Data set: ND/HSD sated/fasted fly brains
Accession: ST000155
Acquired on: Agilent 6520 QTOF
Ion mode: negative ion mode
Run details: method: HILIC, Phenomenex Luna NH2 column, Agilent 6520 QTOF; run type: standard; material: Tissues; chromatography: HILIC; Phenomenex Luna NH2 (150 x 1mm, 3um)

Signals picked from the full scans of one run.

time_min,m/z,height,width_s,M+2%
19.27,335.917,1.3e3,11,-
19.32,421.001,2.4e3,4,-
19.32,397.868,1.3e3,25,-
19.32,456.838,1.2e3,8,-
19.33,272.886,3.9e3,15,-
19.33,176.899,1.5e3,12,-
19.33,138.976,1.2e3,4,-
19.37,426.881,3.3e3,10,-
19.37,274.886,2.1e3,7,-
19.37,329.031,1.8e3,26,-
19.38,252.918,1.5e4,6,-
19.38,292.894,7.5e3,17,-
19.38,336.900,6.8e3,24,-
19.38,112.939,4.3e3,8,-
19.38,330.897,4.3e3,8,-
19.38,310.903,3.9e3,18,-
19.38,207.071,3.3e3,45,-
19.38,96.963,3.2e3,6,-
19.38,352.859,2.5e3,25,-
19.38,234.921,2.4e3,18,-
19.38,253.915,2.1e3,4,-
19.38,430.840,1.5e3,17,36
19.38,412.829,1.4e3,30,-
19.38,116.930,1.3e3,15,-
19.40,194.907,9.4e3,8,18
19.40,292.892,7.0e3,19,22
19.40,389.051,5.0e3,6,-
19.40,370.869,3.0e3,22,28
19.40,254.915,1.8e3,8,-
19.40,337.899,1.5e3,22,-
19.40,157.124,1.2e3,51,-
19.42,348.904,5.9e3,9,-
19.42,396.866,4.0e3,23,-
19.42,408.870,2.7e3,9,-
19.42,156.947,1.5e3,26,-
19.45,312.899,1.9e3,14,-
19.47,288.951,5.1e3,10,13
19.48,366.928,2.7e3,11,-
19.57,233.924,1.9e3,9,-
19.58,232.926,1.1e4,21,-
